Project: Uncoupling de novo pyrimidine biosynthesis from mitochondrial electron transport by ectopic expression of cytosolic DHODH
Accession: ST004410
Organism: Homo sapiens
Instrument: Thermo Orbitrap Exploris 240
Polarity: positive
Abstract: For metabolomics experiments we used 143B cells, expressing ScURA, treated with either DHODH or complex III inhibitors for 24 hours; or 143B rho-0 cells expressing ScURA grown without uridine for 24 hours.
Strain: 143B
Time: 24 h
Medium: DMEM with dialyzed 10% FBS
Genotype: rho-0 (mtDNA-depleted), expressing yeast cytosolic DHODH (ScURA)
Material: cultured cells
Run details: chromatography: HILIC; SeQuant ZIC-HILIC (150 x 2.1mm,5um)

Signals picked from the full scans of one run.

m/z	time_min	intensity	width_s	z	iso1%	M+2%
704.523	1.11	9.1e6	12	1	40	-
832.585	1.11	7.2e6	12	1	54	-
744.590	1.11	7.0e6	15	-	-	-
794.606	1.11	6.5e6	15	1	56	-
834.602	1.11	6.1e6	13	1	60	-
756.554	1.11	5.6e6	11	1	44	8
680.481	1.11	5.5e6	12	1	44	12
84.510	1.11	5.3e6	15	-	-	-
678.507	1.11	4.9e6	14	1	41	-
792.591	1.11	4.7e6	13	1	49	-
836.617	1.11	4.6e6	13	1	51	26
81.395	1.11	4.0e6	14	-	-	-
663.454	1.11	3.9e6	11	1	45	13
780.554	1.11	3.7e6	14	1	44	-
770.606	1.11	3.2e6	14	1	51	-
772.621	1.11	3.1e6	18	1	50	-
692.559	1.11	3.1e6	17	1	47	16
87.400	1.11	2.8e6	15	-	-	-
100.076	1.11	2.4e6	6	-	-	-
814.633	1.11	2.1e6	18	-	-	-
690.544	1.11	2.0e6	13	-	-	-
81.507	1.11	1.6e6	13	-	-	-
818.606	1.11	1.6e6	13	1	55	-
804.554	1.11	1.5e6	11	1	55	-
820.622	1.11	1.5e6	15	-	-	-
798.602	1.11	1.4e6	11	1	38	-
742.575	1.11	1.4e6	15	1	48	-
692.523	1.11	1.4e6	15	1	44	-
664.528	1.11	1.4e6	15	1	38	-
87.512	1.11	1.3e6	9	-	-	-
78.504	1.11	1.2e6	12	-	-	-
786.601	1.13	5.7e7	15	1	52	13
758.570	1.13	4.9e7	14	1	51	-
718.575	1.13	1.2e7	14	1	47	11
703.575	1.13	7.3e6	18	1	41	-
772.586	1.13	6.5e6	14	1	48	-
718.540	1.13	3.4e6	14	1	48	-
774.601	1.13	2.9e6	15	1	48	13
84.286	1.13	2.5e6	13	-	-	-
84.621	1.13	2.4e6	15	-	-	-
720.554	1.13	2.2e6	14	1	50	17
796.586	1.13	1.2e6	12	1	44	-
744.555	1.15	3.6e6	15	1	45	-
768.556	1.15	2.6e6	19	-	-	-
766.575	1.15	2.5e6	15	1	46	-
149.023	1.15	1.6e6	19	-	-	-
675.544	1.15	1.5e6	20	1	43	-
800.617	1.15	1.5e6	15	1	51	13
746.606	1.16	1.3e7	17	1	47	12
701.560	1.16	2.9e6	19	1	49	-
745.594	1.16	2.9e6	17	-	-	-
813.621	1.16	1.6e6	17	-	-	-
732.589	1.16	1.5e6	17	-	-	-
789.620	1.18	2.0e6	20	1	35	-
815.636	1.19	1.2e6	14	1	29	-
279.159	1.24	1.4e6	25	-	-	-
524.335	1.29	3.0e6	21	1	29	-
530.288	1.29	1.6e6	21	1	26	-
414.285	1.30	2.0e6	19	-	-	-
221.117	1.30	1.5e6	17	1	14	-
550.351	1.30	1.2e6	23	1	43	-
294.206	1.33	2.7e6	20	1	23	-
298.274	1.35	2.8e6	20	-	-	-
280.264	1.36	3.6e6	18	1	20	-
522.356	1.36	3.3e6	20	1	32	-
404.207	1.36	1.5e6	18	1	31	-
387.180	1.36	1.5e6	16	1	26	-
296.258	1.38	3.0e6	18	-	-	-
524.371	1.38	1.5e6	21	1	34	-
282.279	1.38	1.4e6	26	1	21	-
335.106	1.39	9.1e6	8	1	18	5
496.340	1.39	4.7e6	18	-	-	-
160.043	1.39	3.1e6	8	1	7	-
482.361	1.39	1.3e6	17	1	24	-
341.196	1.39	1.2e6	20	-	-	-
158.154	1.41	2.1e6	11	1	11	-
176.071	1.41	1.8e6	8	-	-	-
207.159	1.43	1.4e6	10	1	13	61
497.343	1.44	1.3e6	18	-	-	-
434.340	1.44	1.2e6	19	1	27	-
226.180	1.46	8.2e6	6	1	13	-
244.191	1.46	6.1e6	7	1	13	-
192.138	1.46	3.8e6	11	-	-	-
100.076	1.46	3.1e6	35	-	-	-
245.186	1.46	1.1e6	7	-	-	-
212.165	1.50	3.8e6	6	1	14	-
230.175	1.50	2.8e6	6	1	15	-
344.228	1.50	1.5e6	6	1	18	-
172.133	1.52	2.9e6	7	1	10	-
182.154	1.52	2.4e6	7	1	11	-
300.290	1.52	1.6e6	28	1	20	-
231.170	1.52	1.4e6	5	-	-	-
300.202	1.53	2.9e6	5	1	10	5
283.175	1.53	1.4e6	5	-	-	-
239.149	1.55	6.2e6	4	1	11	-
239.139	1.55	5.7e6	4	1	13	-
195.123	1.55	4.4e6	5	-	-	-
198.149	1.55	2.4e6	4	-	-	-
256.176	1.55	1.7e6	4	-	-	-
229.155	1.55	1.5e6	3	-	-	-
188.128	1.55	1.1e6	5	-	-	-
170.118	1.56	1.3e6	4	-	-	-
114.091	1.60	8.1e6	3	-	-	-
104.071	1.60	6.4e6	7	-	-	-
171.113	1.60	6.2e6	13	1	9	-
190.107	1.60	5.5e6	15	1	8	-
194.085	1.60	4.3e6	13	1	8	4
212.095	1.61	2.1e7	21	1	8	5
220.118	1.66	3.6e7	8	1	10	1
114.091	1.66	1.6e7	7	-	-	-
206.139	1.66	7.2e6	10	1	10	1
242.100	1.66	2.7e6	8	1	10	-
305.125	1.66	1.7e6	9	1	15	-
298.097	1.69	1.3e6	13	-	-	-
234.077	1.70	2.6e6	34	1	8	-
114.091	1.75	1.2e7	6	-	-	-
104.071	1.84	4.3e6	3	-	-	-
104.071	1.88	4.9e6	7	-	-	-
332.331	1.95	1.3e6	28	1	24	3
220.118	2.00	7.1e6	7	1	9	1
100.076	2.28	3.2e6	9	-	-	-
100.076	2.39	3.3e6	6	-	-	-
85.076	2.47	1.2e6	3	-	-	-
100.076	2.52	3.7e6	17	-	-	-
206.139	2.53	2.3e7	4	1	9	-
332.331	2.53	1.6e7	8	1	24	3
139.050	2.53	8.8e6	4	1	16	-
239.139	2.53	7.4e6	5	1	12	-
306.181	2.53	3.9e6	4	1	17	-
326.378	2.53	3.8e6	6	1	22	2
226.180	2.53	2.7e6	4	1	12	-
360.363	2.53	1.8e6	5	1	24	-
122.096	2.53	1.2e6	4	-	-	-
298.097	2.55	2.1e7	4	1	11	5
123.055	2.55	6.4e6	3	-	-	-
121.040	2.55	6.3e6	3	1	6	-
118.086	2.55	5.4e6	3	1	6	-
215.139	2.55	3.9e6	4	1	12	-
229.155	2.55	3.5e6	4	-	-	-
219.134	2.55	3.0e6	4	1	10	-
170.118	2.55	2.7e6	4	-	-	-
167.093	2.55	2.6e6	4	-	-	-
220.118	2.55	2.4e6	3	-	-	-
354.145	2.55	2.3e6	4	1	24	-
189.123	2.55	2.2e6	3	-	-	-
188.128	2.55	1.8e6	4	-	-	-
69.045	2.55	1.6e6	4	-	-	-
456.126	2.55	1.5e6	3	-	-	-
203.139	2.55	1.4e6	4	-	-	-
210.079	2.55	1.3e6	4	-	-	-
233.150	2.55	1.3e6	4	-	-	-
260.161	2.55	1.2e6	3	1	7	-
104.071	2.56	2.4e6	4	-	-	-
171.113	2.62	1.7e6	8	-	-	-
242.100	2.69	6.9e6	6	-	-	-
304.300	2.73	1.9e7	34	1	22	-
212.095	2.73	6.4e6	46	-	-	-
232.154	2.73	3.2e6	10	1	11	-
104.071	2.75	2.7e6	12	-	-	-
171.113	2.75	1.8e6	4	-	-	-
100.076	2.79	3.2e6	8	-	-	-
220.125	2.79	1.3e6	10	-	-	-
220.118	2.82	1.5e8	12	1	9	1
242.100	2.82	2.1e7	13	1	9	-
202.107	2.82	3.0e6	12	1	10	-
461.211	2.82	2.8e6	11	1	20	3
184.097	2.84	1.3e6	6	1	11	-
85.076	2.86	3.8e6	6	-	-	-
171.113	2.87	1.8e6	17	-	-	-
305.124	2.90	8.2e6	16	1	16	1
100.076	2.98	2.9e6	6	-	-	-
100.076	3.06	3.1e6	7	-	-	-
166.086	3.09	1.7e6	7	-	-	-
171.113	3.28	1.7e6	14	-	-	-
171.113	3.34	1.7e6	8	-	-	-
120.081	3.42	2.0e6	7	-	-	-
104.071	3.43	2.8e6	10	-	-	-
166.086	3.45	2.4e7	5	1	6	-
234.077	3.53	3.2e6	185	-	-	-
100.076	3.57	3.1e6	18	-	-	-
104.071	3.60	2.6e6	5	-	-	-
166.086	3.62	1.2e8	13	1	10	-
120.081	3.62	1.8e7	13	1	9	1
194.085	3.62	2.5e6	28	-	-	-
171.113	3.62	2.1e6	25	-	-	-
100.076	3.63	3.0e6	5	-	-	-
104.071	3.70	2.9e6	7	-	-	-
85.076	3.71	1.7e6	6	-	-	-
132.102	3.74	6.2e6	8	-	-	-
228.098	3.79	1.4e6	19	1	10	-
241.079	3.82	4.0e6	12	-	-	-
104.071	3.82	3.1e6	4	-	-	-
130.050	3.82	1.1e6	7	-	-	-
86.097	3.90	3.0e6	8	-	-	-
130.050	3.90	1.8e6	5	-	-	-
88.076	3.90	1.5e6	5	1	5	-
100.076	3.91	2.9e6	7	-	-	-
132.102	3.95	2.5e7	4	-	-	-
194.085	3.99	1.6e6	6	-	-	-
104.071	4.01	3.5e6	12	-	-	-
171.113	4.01	1.9e6	11	-	-	-
86.096	4.02	9.1e6	5	-	-	-
241.079	4.02	9.1e6	11	-	-	-
100.076	4.02	2.9e6	11	-	-	-
130.050	4.02	2.5e6	7	1	6	-
132.102	4.05	6.4e7	7	-	-	-
86.097	4.05	9.5e6	5	-	-	-
86.096	4.07	1.1e7	4	-	-	-
241.079	4.09	9.7e6	10	-	-	-
219.097	4.10	1.6e7	20	1	9	1
103.087	4.12	1.6e6	4	-	-	-
86.096	4.13	1.6e7	6	-	-	-
171.113	4.13	2.0e6	7	-	-	-
132.102	4.15	9.8e7	9	1	0	-
86.096	4.19	1.7e7	13	-	-	-
133.105	4.21	6.6e6	42	1	7	-
204.123	4.22	1.6e6	20	-	-	-
100.076	4.26	3.0e6	11	-	-	-
132.102	4.27	8.1e7	7	-	-	-
162.076	4.29	1.6e6	12	1	7	-
130.159	4.29	1.1e6	19	1	9	-
100.076	4.38	3.0e6	13	-	-	-
85.076	4.46	2.1e6	4	-	-	-
86.096	4.47	1.6e7	7	-	-	-
132.102	4.52	9.0e7	14	-	-	-
150.058	4.52	1.7e6	8	-	-	-
86.096	4.53	2.0e7	5	1	6	-
171.113	4.55	2.2e6	18	-	-	-
132.102	4.57	9.2e7	7	1	0	-
86.096	4.57	2.1e7	4	1	6	-
171.113	4.64	2.2e6	4	-	-	-
194.085	4.66	2.2e6	23	-	-	-
100.076	4.72	3.0e6	14	-	-	-
132.102	4.75	3.4e7	5	-	-	-
151.062	4.77	1.6e6	7	1	10	-
100.076	4.78	2.8e6	7	-	-	-
132.102	4.81	1.9e7	7	-	-	-
150.058	4.85	3.3e7	15	1	5	4
133.032	4.85	3.4e6	15	1	5	4
171.113	4.85	1.9e6	4	-	-	-
104.053	4.85	1.8e6	16	-	-	-
205.097	4.91	1.8e6	4	-	-	-
139.050	4.92	3.5e6	8	-	-	-
188.071	4.92	2.3e6	5	-	-	-
85.076	4.92	1.6e6	4	-	-	-
132.102	4.95	5.8e6	5	-	-	-
104.071	4.95	2.9e6	40	-	-	-
100.076	4.95	2.7e6	6	-	-	-
171.113	4.99	1.9e6	5	-	-	-
188.070	5.00	7.3e6	5	-	-	-
139.050	5.00	4.2e6	7	1	7	-
206.100	5.03	1.2e6	6	-	-	-
100.076	5.08	3.0e6	7	-	-	-
205.097	5.10	1.5e7	7	-	-	-
188.071	5.10	1.5e7	6	1	13	-
132.102	5.11	4.3e6	17	-	-	-
104.071	5.13	3.6e6	14	-	-	-
188.071	5.14	1.6e7	10	1	12	1
205.097	5.14	1.6e7	10	1	12	1
100.076	5.24	2.7e6	5	-	-	-
171.113	5.24	2.1e6	18	-	-	-
173.092	5.25	1.8e6	14	1	8	-
118.086	5.28	2.3e6	6	-	-	-
118.086	5.36	5.7e6	3	-	-	-
100.076	5.36	2.8e6	6	-	-	-
72.081	5.36	1.7e6	6	-	-	-
126.136	5.39	2.8e6	6	-	-	-
171.113	5.39	2.2e6	6	-	-	-
194.048	5.39	1.2e6	6	-	-	-
100.076	5.45	2.7e6	15	-	-	-
72.081	5.47	8.7e6	4	-	-	-
194.048	5.47	1.2e6	7	-	-	-
118.086	5.50	4.3e7	8	-	-	-
212.095	5.50	1.8e7	89	-	-	-
126.136	5.50	1.7e7	5	-	-	-
80.131	5.50	3.6e6	5	-	-	-
194.085	5.50	2.9e6	11	1	8	-
72.081	5.52	1.5e7	6	-	-	-
193.118	5.52	1.5e6	7	-	-	-
104.071	5.55	3.6e6	7	-	-	-
118.086	5.56	8.1e7	9	-	-	-
190.107	5.56	1.4e6	21	-	-	-
72.081	5.58	1.8e7	6	1	4	-
80.131	5.59	8.7e6	6	1	4	-
118.088	5.59	1.2e6	5	1	16	9
126.136	5.61	4.2e7	8	-	-	-
72.081	5.61	2.0e7	5	1	4	-
119.090	5.61	4.5e6	14	1	8	-
104.071	5.61	4.3e6	13	-	-	-
171.113	5.61	3.1e6	21	1	9	-
116.071	5.61	2.2e6	4	-	-	-
132.102	5.61	1.4e6	8	1	8	-
194.085	5.62	3.3e6	11	-	-	-
190.107	5.62	1.5e6	7	1	10	-
80.131	5.64	9.0e6	8	1	4	-
118.086	5.66	7.3e7	8	1	0	-
72.081	5.66	1.6e7	7	-	-	-
126.136	5.67	4.1e7	8	1	6	-
116.071	5.67	6.7e6	4	1	7	1
116.071	5.73	2.5e7	4	-	-	-
100.076	5.73	2.8e6	6	-	-	-
70.065	5.75	1.8e6	4	-	-	-
118.086	5.76	2.7e7	7	-	-	-
116.071	5.78	5.3e7	4	-	-	-
104.071	5.78	3.5e6	3	-	-	-
100.076	5.81	2.8e6	8	-	-	-
190.107	5.81	1.3e6	15	-	-	-
104.071	5.83	2.8e6	18	-	-	-
116.071	5.86	9.8e7	3	1	7	-
171.113	5.87	2.5e6	19	-	-	-
70.065	5.90	7.6e6	10	1	4	-
116.071	5.92	1.3e8	10	1	5	-
116.071	5.93	1.3e8	9	1	6	-
70.065	5.93	6.7e6	10	1	4	-
90.091	5.93	1.7e6	6	-	-	-
100.076	5.95	2.7e6	7	-	-	-
327.159	6.00	2.1e6	13	1	15	5
116.071	6.03	6.8e7	4	-	-	-
165.055	6.07	1.4e6	4	-	-	-
190.107	6.07	1.3e6	13	-	-	-
100.076	6.09	2.7e6	8	-	-	-
245.186	6.10	1.5e6	9	-	-	-
182.081	6.12	2.3e7	5	-	-	-
122.081	6.12	1.1e6	4	-	-	-
245.186	6.15	1.5e6	7	1	13	-
171.113	6.17	2.5e6	8	-	-	-
165.055	6.20	9.1e6	6	-	-	-
136.076	6.20	2.2e6	7	-	-	-
122.081	6.23	2.2e7	6	-	-	-
183.085	6.23	5.7e6	10	1	8	-
194.085	6.23	2.2e6	13	-	-	-
118.086	6.23	1.4e6	7	-	-	-
122.081	6.24	2.7e7	3	-	-	-
104.071	6.24	4.0e6	15	-	-	-
226.045	6.26	1.5e6	16	1	11	-
136.076	6.27	3.0e6	10	-	-	-
177.043	6.27	1.3e6	5	-	-	-
147.044	6.27	1.2e6	8	-	-	-
182.081	6.29	6.8e7	18	1	10	1
165.055	6.29	1.2e7	9	1	10	1
162.112	6.29	2.6e6	13	1	8	-
123.044	6.29	1.2e6	19	-	-	-
122.081	6.31	3.8e7	9	1	4	1
212.095	6.32	3.5e7	41	1	0	5
213.098	6.32	2.7e6	45	1	11	-
177.043	6.35	2.0e6	5	-	-	-
183.085	6.38	5.4e6	6	-	-	-
179.041	6.38	2.2e6	9	-	-	-
136.076	6.45	1.9e6	5	-	-	-
166.053	6.49	3.0e6	8	1	6	4
177.043	6.54	3.2e6	11	-	-	-
336.053	6.54	2.0e6	21	-	-	-
713.067	6.55	9.5e6	20	1	7	81
711.070	6.55	7.9e6	20	1	8	-
717.061	6.55	4.3e6	21	1	6	44
709.073	6.55	4.1e6	19	1	7	-
338.050	6.57	4.0e6	20	-	-	-
340.047	6.57	3.2e6	21	-	-	-
179.041	6.57	3.1e6	13	-	-	-
285.047	6.57	2.3e6	18	-	-	-
287.044	6.57	1.5e6	16	-	-	-
283.050	6.57	1.3e6	19	-	-	-
342.044	6.57	1.3e6	21	-	-	-
171.113	6.60	1.7e6	4	-	-	-
247.058	6.62	4.3e6	8	1	7	1
122.081	6.66	2.6e6	5	-	-	-
239.139	6.66	1.5e6	37	-	-	-
104.071	6.68	4.1e6	4	-	-	-
205.068	6.68	3.7e6	5	1	7	-
100.076	6.68	2.5e6	9	-	-	-
234.077	6.68	1.9e6	4	-	-	-
104.071	6.71	4.4e6	4	-	-	-
276.196	6.71	1.4e6	55	-	-	-
122.081	6.73	1.7e6	19	-	-	-
171.113	6.74	2.5e6	8	-	-	-
190.107	6.74	1.2e6	13	-	-	-
194.102	6.79	1.9e6	25	1	8	-
171.113	6.80	2.2e6	8	-	-	-
203.139	6.90	8.8e6	10	1	9	1
332.095	6.90	1.7e6	12	1	12	2
104.071	6.91	4.9e6	18	1	5	-
100.076	6.91	2.6e6	16	-	-	-
310.113	6.91	2.2e6	10	1	14	2
190.107	6.91	1.3e6	7	-	-	-
120.066	6.93	4.3e6	3	1	7	-
74.060	6.96	1.4e6	4	-	-	-
190.107	6.97	1.5e6	4	-	-	-
102.055	6.99	5.2e6	4	-	-	-
171.113	6.99	2.7e6	9	-	-	-
349.118	6.99	1.9e6	22	1	14	-
74.060	7.01	6.0e6	4	-	-	-
234.077	7.01	2.7e6	21	-	-	-
406.132	7.02	1.4e6	20	1	17	5
212.095	7.04	2.7e7	23	-	-	-
121.069	7.05	4.1e6	5	1	14	-
102.055	7.07	1.1e7	9	1	6	-
74.060	7.07	9.3e6	8	-	-	-
120.066	7.08	9.3e7	7	1	4	1
194.085	7.08	3.1e6	14	1	10	-
126.022	7.11	2.4e6	4	-	-	-
